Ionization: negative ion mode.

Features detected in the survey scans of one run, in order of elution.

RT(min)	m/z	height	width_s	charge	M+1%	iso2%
6.33	173.864	7.1e0	4	-	-	-
6.33	162.893	7.1e0	3	-	-	-
6.33	118.931	7.1e0	6	-	-	-
6.33	572.223	5.1e0	5	-	-	-
6.33	640.113	3.1e1	4	-	-	-
6.33	146.938	1.5e1	7	-	-	-
6.33	118.994	7.1e0	9	-	-	-
6.34	595.114	1.4e1	4	-	-	-
6.35	162.981	1.4e1	13	-	-	-
6.36	641.121	3.1e1	6	-	-	-
6.37	641.108	2.4e1	4	-	-	-
6.38	640.093	2.9e1	4	-	-	-
6.39	125.933	8.4e0	4	-	-	-
6.40	115.920	2.6e1	21	-	-	-
6.40	134.895	9.5e0	4	-	-	-
6.41	561.334	8.1e0	4	-	-	-
6.42	127.869	1.3e1	15	-	-	-
6.42	179.111	1.0e1	4	-	-	-
6.43	125.873	1.8e1	10	-	-	-
6.43	118.989	6.1e0	7	-	-	-
6.44	102.949	2.4e1	21	-	-	-
6.46	494.089	5.1e0	4	-	-	-
6.46	606.351	5.1e0	5	-	-	-
6.47	112.985	8.1e0	6	-	-	-
6.48	173.871	1.5e1	5	-	-	-
6.49	117.929	1.5e1	6	-	-	-
6.49	146.937	1.5e1	3	-	-	-
6.49	123.903	7.1e0	4	-	-	-
6.52	135.897	6.1e0	4	-	-	-
6.52	126.882	3.0e0	4	-	-	-
6.53	104.924	5.1e0	5	-	-	-
6.54	206.975	1.8e1	5	-	-	-
6.55	122.891	8.1e0	5	-	-	-
6.55	125.927	5.1e0	5	-	-	-
6.56	112.989	5.1e0	5	-	-	-
6.57	141.870	6.1e0	5	-	-	-
6.59	145.935	1.1e1	5	-	-	-
6.59	677.123	6.1e0	4	-	-	-
6.59	123.899	6.1e0	6	-	-	-
6.59	604.312	3.0e0	3	-	-	-
6.60	469.798	5.1e0	2	-	-	-
6.62	103.921	1.7e1	10	-	-	-
6.62	117.928	1.4e1	3	-	-	-
6.63	492.094	1.5e1	8	-	-	-
6.64	127.874	1.4e1	3	-	-	-
6.64	135.904	1.1e1	5	-	-	-
6.64	112.988	5.1e0	5	-	-	-
6.65	177.909	2.0e0	4	-	-	-
6.66	698.182	6.1e0	5	-	-	-
6.66	118.994	5.1e0	4	-	-	-
6.68	490.104	1.4e1	10	-	-	-
6.68	173.869	1.1e1	4	-	-	-
6.68	134.889	7.5e0	7	-	-	-
6.69	506.107	2.5e1	6	-	-	-
6.70	534.064	1.9e1	3	-	-	-
6.70	625.200	1.2e1	3	-	-	-
6.71	619.332	1.0e1	4	-	-	-
6.71	183.008	9.1e0	4	-	-	-
6.71	207.833	7.1e0	5	-	-	-
6.71	583.250	1.6e1	7	-	-	-
6.72	663.274	5.1e0	6	-	-	-
6.73	134.894	1.3e1	5	-	-	-
6.74	477.123	6.1e0	3	-	-	-
6.74	101.939	5.1e0	3	-	-	-
6.75	478.193	1.0e1	3	-	-	-
6.75	627.225	9.1e0	7	-	-	-
6.76	602.257	1.3e1	5	-	-	-
6.77	146.937	1.5e1	3	-	-	-
6.77	134.989	1.2e1	9	-	-	-
6.77	217.859	1.1e1	4	-	-	-
6.77	112.984	8.1e0	21	-	-	-
6.77	141.862	4.1e0	5	-	-	-
6.77	157.867	4.1e0	5	-	-	-
6.78	100.936	1.3e1	6	-	-	-
6.79	160.839	8.1e0	4	-	-	-
6.79	543.302	4.1e0	3	-	-	-
6.81	173.869	8.8e0	4	-	-	-
6.84	127.869	2.0e1	3	-	-	-
6.84	137.895	2.0e0	3	-	-	-
6.85	160.843	8.0e0	3	-	-	-
6.86	146.939	1.5e1	5	-	-	-
6.86	127.874	1.4e1	6	-	-	-
6.86	143.870	4.1e0	3	-	-	-
6.87	114.935	1.1e1	4	-	-	-
6.87	123.910	6.1e0	2	-	-	-
6.87	565.342	2.0e0	4	-	-	-
6.88	174.873	1.2e1	5	-	-	-
6.88	101.925	4.1e0	7	-	-	-
6.88	562.288	3.0e0	7	-	-	-
6.88	138.014	3.0e0	6	-	-	-
6.88	167.895	2.0e0	5	-	-	-
6.89	445.134	1.0e1	9	-	-	-
6.89	405.262	4.1e0	5	-	-	-
6.89	169.975	2.0e0	5	-	-	-
6.89	185.864	2.0e0	5	-	-	-
6.90	118.936	8.1e0	4	-	-	-
6.90	119.917	3.0e0	5	-	-	-
6.91	102.948	2.6e1	26	-	-	-
6.91	100.934	2.3e1	6	-	-	-
6.91	129.919	3.0e0	4	-	-	-
6.92	134.987	1.1e1	8	-	-	-
6.92	143.991	4.1e0	3	-	-	-
6.93	102.945	2.7e1	7	-	-	-
6.93	491.078	7.1e0	5	-	-	-
6.93	156.938	2.0e0	6	-	-	-
6.93	183.016	1.2e1	4	-	-	-
6.94	134.892	1.2e1	5	-	-	-
6.95	103.919	2.2e1	6	-	-	-
6.95	147.893	4.8e0	5	-	-	-
6.95	349.803	2.0e0	5	-	-	-
6.96	125.875	2.7e1	6	-	-	-
6.96	123.901	6.1e0	7	-	-	-
6.96	188.854	6.1e0	7	-	-	-
6.97	115.921	2.2e1	16	-	-	-
6.97	114.939	9.1e0	4	-	-	-
6.97	216.865	4.7e0	4	-	-	-
6.98	145.931	1.4e1	5	-	-	-
6.98	173.873	1.3e1	8	-	-	-
6.98	175.869	5.1e0	6	-	-	-
6.98	687.110	2.0e0	5	-	-	-
6.98	156.938	2.0e0	6	-	-	-
6.99	479.249	1.2e1	2	-	-	-
6.99	136.865	3.0e0	3	-	-	-
6.99	142.943	3.0e0	3	-	-	-
6.99	143.940	2.0e0	5	-	-	-
7.00	119.915	3.0e0	6	-	-	-
7.02	143.869	4.1e0	3	-	-	-
7.02	189.867	3.0e0	6	-	-	-
7.02	199.803	3.0e0	3	-	-	-
7.04	183.011	1.7e1	10	-	-	-
7.04	118.929	6.1e0	5	-	-	-
7.04	162.833	5.7e0	3	-	-	-
7.04	100.930	1.5e1	13	-	-	-
7.05	197.802	4.4e0	4	-	-	-
7.06	173.872	1.3e1	2	-	-	-
7.07	134.897	1.1e1	10	-	-	-
7.09	187.977	8.1e0	3	-	-	-
7.09	145.927	1.5e1	9	-	-	-
7.09	190.927	9.1e0	10	-	-	-
7.10	151.918	4.5e0	7	-	-	-
7.11	173.874	1.0e1	4	-	-	-
7.11	118.995	7.1e0	4	-	-	-
7.11	708.118	2.0e0	4	-	-	-
7.12	128.933	5.1e0	3	-	-	-
7.12	679.348	2.0e0	4	-	-	-
7.12	118.965	2.0e0	4	-	-	-
7.13	146.939	1.6e1	8	-	-	-
7.13	122.893	8.1e0	3	-	-	-
7.13	147.893	5.1e0	4	-	-	-
7.13	547.116	3.0e0	5	-	-	-
7.13	143.986	2.0e0	5	-	-	-
7.13	264.872	2.0e0	6	-	-	-
7.14	127.871	1.7e1	9	-	-	-
7.15	152.909	4.1e0	7	-	-	-
7.15	169.902	3.0e0	5	-	-	-
7.16	206.969	2.6e1	8	-	-	-
7.17	125.873	2.4e1	6	-	-	-
7.17	1143.374	2.0e0	5	-	-	-
7.18	103.918	1.8e1	3	-	-	-
7.18	112.982	7.1e0	5	-	-	-
7.18	178.966	5.1e0	4	-	-	-
7.18	153.868	5.1e0	5	-	-	-
7.19	144.926	1.0e1	5	-	-	-
7.19	469.771	7.1e0	2	-	-	-
7.19	162.833	7.1e0	4	-	-	-
7.19	129.869	4.1e0	7	-	-	-
7.20	123.899	7.2e0	4	-	-	-
7.20	601.349	2.0e0	4	-	-	-
7.21	160.845	9.1e0	6	-	-	-
7.21	187.978	5.7e0	3	-	-	-
7.22	170.834	8.1e0	5	-	-	-
7.22	198.861	3.0e0	5	-	-	-
7.23	101.934	7.1e0	5	-	-	-
7.23	434.799	3.0e0	3	-	-	-
7.23	546.714	2.0e0	6	-	-	-
7.25	207.835	7.1e0	5	-	-	-
7.26	118.935	7.1e0	6	-	-	-
7.26	173.923	2.0e0	5	-	-	-
7.28	118.927	7.1e0	3	-	-	-
7.28	128.928	6.1e0	4	-	-	-
7.29	133.905	2.0e0	4	-	-	-
7.30	144.920	1.7e1	5	-	-	-
7.31	190.874	4.5e0	4	-	-	-
7.31	242.176	3.0e1	3	1	13	-
7.31	172.876	1.3e1	4	-	-	-
7.31	152.901	4.1e0	4	-	-	-
7.32	125.924	9.1e0	4	-	-	-
7.33	187.978	7.0e0	5	-	-	-
7.33	180.894	5.1e0	3	-	-	-
7.33	500.713	2.0e0	6	-	-	-
7.34	476.093	1.0e1	3	-	-	-
7.34	112.989	6.1e0	5	-	-	-
7.34	270.862	4.1e0	4	-	-	-
7.35	145.931	1.1e1	3	-	-	-
7.35	130.888	4.1e0	4	-	-	-
7.36	115.919	3.3e1	16	-	-	-
7.36	125.872	3.2e1	10	-	-	-
7.36	118.932	8.1e0	3	-	-	-
7.36	129.870	5.1e0	5	-	-	-
7.37	162.981	2.3e1	3	-	-	-
7.37	100.930	1.8e1	8	-	-	-
7.37	103.920	1.6e1	4	-	-	-
7.37	105.930	4.1e0	5	-	-	-
7.37	391.119	3.0e0	5	-	-	-
7.37	178.977	1.3e1	3	-	-	-
7.38	135.899	6.1e0	4	-	-	-
7.38	168.844	3.0e0	4	-	-	-
7.38	514.782	2.0e0	3	-	-	-
7.39	242.176	3.4e1	2	1	12	-
7.39	136.903	8.1e0	4	-	-	-
7.40	103.924	1.3e1	3	-	-	-
7.40	145.927	1.1e1	3	-	-	-
7.40	157.860	4.1e0	4	-	-	-
7.41	160.841	1.1e1	6	-	-	-
7.41	118.990	9.5e0	7	-	-	-
7.41	209.840	5.0e0	4	-	-	-
7.42	190.927	6.1e0	5	-	-	-
7.42	170.844	4.5e0	3	-	-	-
7.43	101.938	7.5e0	8	-	-	-
7.43	190.877	5.1e0	6	-	-	-
7.44	173.871	1.4e1	5	-	-	-
7.45	100.934	2.1e1	9	-	-	-
7.45	183.014	1.5e1	4	-	-	-
7.45	172.872	9.8e0	3	-	-	-
7.45	162.840	9.4e0	9	-	-	-
7.45	469.778	4.6e0	5	-	-	-
7.46	134.893	1.4e1	6	-	-	-
7.47	114.935	1.1e1	15	-	-	-
7.47	207.839	7.1e0	5	-	-	-
7.48	217.862	1.1e1	7	-	-	-
7.48	140.895	2.0e0	4	-	-	-
7.49	125.876	2.3e1	4	-	-	-
7.49	174.871	1.1e1	4	-	-	-
7.49	125.928	1.0e1	4	-	-	-
7.51	141.870	7.1e0	3	-	-	-
7.51	136.896	6.1e0	5	-	-	-
7.52	206.970	1.8e1	4	-	-	-
7.52	123.886	5.1e0	4	-	-	-
7.52	150.928	4.1e0	3	-	-	-
7.52	405.273	3.0e0	3	-	-	-
7.53	162.893	3.0e0	4	-	-	-
7.53	144.923	1.3e1	8	-	-	-
7.54	117.929	1.7e1	6	-	-	-
7.54	118.921	9.9e0	8	-	-	-
7.54	199.851	5.1e0	6	-	-	-
7.55	190.831	3.0e0	4	-	-	-
7.56	125.873	2.5e1	4	-	-	-
7.56	103.920	1.3e1	8	-	-	-
7.56	172.836	5.5e0	6	-	-	-
7.56	235.908	5.1e0	6	-	-	-
7.56	128.932	3.0e0	4	-	-	-
7.56	781.499	2.0e0	9	-	-	-
7.57	102.948	3.1e1	23	-	-	-
7.57	190.931	8.1e0	9	-	-	-
7.57	540.724	2.0e0	4	-	-	-
7.58	217.868	1.0e1	4	-	-	-
7.59	178.978	1.3e1	4	-	-	-
7.59	207.843	9.1e0	8	-	-	-
7.59	134.987	1.6e1	12	-	-	-
7.59	162.985	1.5e1	4	-	-	-
7.59	425.105	3.0e0	6	-	-	-
7.61	146.939	1.4e1	7	-	-	-
7.61	134.898	1.2e1	4	-	-	-
7.61	262.866	8.1e0	5	-	-	-
7.61	429.793	5.1e0	4	-	-	-
7.62	101.939	1.0e1	2	-	-	-
7.62	125.922	9.8e0	4	-	-	-
7.62	205.841	7.1e0	7	-	-	-
7.62	216.847	4.3e0	5	-	-	-
7.63	144.926	1.6e1	4	-	-	-
7.63	155.872	5.1e0	4	-	-	-
7.63	130.933	4.1e0	5	-	-	-
7.63	379.782	3.0e0	4	-	-	-
7.63	1897.359	2.0e0	5	-	-	-
7.63	552.624	2.0e0	5	-	-	-
7.64	197.856	4.1e0	5	-	-	-
7.64	206.975	1.9e1	9	-	-	-
7.64	128.928	6.1e0	5	-	-	-
7.64	195.801	4.1e0	6	-	-	-
7.65	113.926	3.0e0	5	-	-	-
7.67	118.993	1.0e1	4	-	-	-
7.67	153.876	6.1e0	8	-	-	-
7.67	492.078	4.1e0	4	-	-	-
7.68	187.858	6.1e0	3	-	-	-
7.68	170.832	4.1e0	4	-	-	-
7.68	143.868	3.0e0	6	-	-	-
7.69	125.874	2.9e1	8	-	-	-
7.69	127.869	2.6e1	10	-	-	-
7.69	163.857	3.4e0	4	-	-	-
7.70	122.897	8.5e0	2	-	-	-
7.70	225.896	6.3e0	4	-	-	-
7.70	159.872	5.5e0	4	-	-	-
7.71	134.891	1.4e1	5	-	-	-
7.71	195.814	5.1e0	4	-	-	-
7.71	188.913	3.0e0	6	-	-	-
7.72	117.925	1.9e1	11	-	-	-
7.72	173.868	1.3e1	16	-	-	-
7.72	126.876	3.0e0	5	-	-	-
7.73	134.895	1.3e1	6	-	-	-
7.73	178.977	8.1e0	4	-	-	-
7.73	136.894	5.1e0	4	-	-	-
7.73	168.835	4.1e0	3	-	-	-
7.73	229.017	4.1e0	5	-	-	-
7.74	118.991	1.2e1	3	-	-	-
7.74	195.904	3.0e0	2	-	-	-
7.75	125.869	2.2e1	5	-	-	-
7.75	183.017	1.7e1	8	-	-	-
7.75	103.922	1.5e1	7	-	-	-
7.75	135.905	1.1e1	4	-	-	-
7.75	125.929	9.1e0	3	-	-	-
7.75	164.901	3.0e0	5	-	-	-
7.75	202.918	2.0e0	5	-	-	-
7.78	803.459	3.0e0	6	-	-	-
7.79	125.877	3.0e1	4	-	-	-
7.79	217.866	1.0e1	11	-	-	-
7.79	123.905	7.1e0	7	-	-	-
7.79	161.921	6.1e0	5	-	-	-
7.80	135.900	1.0e1	3	-	-	-
7.80	272.792	5.1e0	3	-	-	-
7.81	134.993	1.4e1	4	-	-	-
7.81	187.975	3.0e0	4	-	-	-
7.81	162.983	1.3e1	6	-	-	-
7.81	152.898	5.1e0	3	-	-	-
7.81	225.897	4.1e0	5	-	-	-
7.82	206.972	2.0e1	9	-	-	-
7.82	178.980	9.1e0	8	-	-	-
7.82	164.841	7.1e0	4	-	-	-
7.82	199.847	5.1e0	5	-	-	-
7.82	190.836	2.0e0	3	-	-	-
7.82	191.878	2.0e0	3	-	-	-
7.83	103.922	1.5e1	6	-	-	-
7.83	129.935	2.0e0	3	-	-	-
7.84	130.888	3.0e0	3	-	-	-
7.85	127.872	1.7e1	6	-	-	-
7.85	162.836	1.4e1	5	-	-	-
7.85	1964.866	2.0e0	3	-	-	-
7.86	144.918	1.4e1	7	-	-	-
7.86	114.930	7.1e0	4	-	-	-
7.86	143.983	4.1e0	7	-	-	-
7.86	146.938	1.5e1	7	-	-	-
7.86	563.106	1.3e1	6	-	-	-
7.86	151.872	4.1e0	5	-	-	-
7.86	189.868	3.0e0	5	-	-	-
7.86	529.720	2.0e0	3	-	-	-
7.87	206.978	2.1e1	5	-	-	-
7.87	190.922	7.1e0	5	-	-	-
7.87	161.854	5.1e0	4	-	-	-
7.87	122.896	4.1e0	7	-	-	-
7.87	557.281	2.0e0	4	-	-	-
7.87	992.389	2.0e0	3	-	-	-
7.88	125.873	3.0e1	7	-	-	-
7.88	563.096	1.2e1	4	-	-	-
7.88	118.926	9.1e0	5	-	-	-
7.89	100.934	2.0e1	8	-	-	-
7.89	123.896	1.1e1	3	-	-	-
7.89	815.456	2.0e0	3	-	-	-
7.90	187.850	1.0e1	6	-	-	-
7.90	207.830	7.1e0	2	-	-	-
7.90	188.852	5.9e0	4	-	-	-
7.90	151.916	5.1e0	3	-	-	-
7.90	531.312	5.1e0	5	-	-	-
7.91	174.880	1.0e1	3	-	-	-
7.91	159.991	3.0e0	4	-	-	-
7.92	183.007	1.1e1	6	-	-	-
7.92	162.845	1.0e1	5	-	-	-
7.92	141.867	8.0e0	4	-	-	-
7.92	103.914	7.1e0	4	-	-	-
7.92	157.867	6.6e0	4	-	-	-
7.92	143.992	5.1e0	4	-	-	-
7.92	210.944	2.0e0	5	-	-	-
7.92	117.928	1.6e1	5	-	-	-
7.92	126.934	5.1e0	4	-	-	-
7.93	155.877	7.0e0	4	-	-	-
7.94	145.927	1.5e1	4	-	-	-
7.94	162.982	1.4e1	6	-	-	-
7.94	195.815	6.1e0	3	-	-	-
7.95	195.908	3.0e0	5	-	-	-
7.96	125.876	2.6e1	6	-	-	-
7.96	160.839	1.6e1	7	-	-	-
7.97	352.855	5.2e0	8	-	-	-
7.97	110.947	3.0e0	3	-	-	-
7.98	562.099	3.3e1	6	-	-	-
7.98	517.083	8.1e0	4	-	-	-
8.00	145.934	1.1e1	3	-	-	-
8.00	195.810	4.1e0	5	-	-	-
8.00	617.038	4.1e0	4	-	-	-
8.01	146.930	1.7e1	7	-	-	-
8.01	636.023	2.0e0	5	-	-	-
8.02	127.871	1.8e1	6	-	-	-
8.02	352.865	5.1e0	2	-	-	-
8.02	210.940	4.1e0	3	-	-	-
8.03	206.975	2.3e1	9	-	-	-
8.03	533.135	1.1e1	4	-	-	-
8.04	134.891	1.4e1	3	-	-	-
8.04	118.991	6.1e0	5	-	-	-
8.05	217.863	1.1e1	5	-	-	-
8.05	1064.449	3.0e0	3	-	-	-
8.06	126.932	5.1e0	5	-	-	-
8.08	141.871	6.1e0	5	-	-	-
8.08	165.898	5.1e0	5	-	-	-
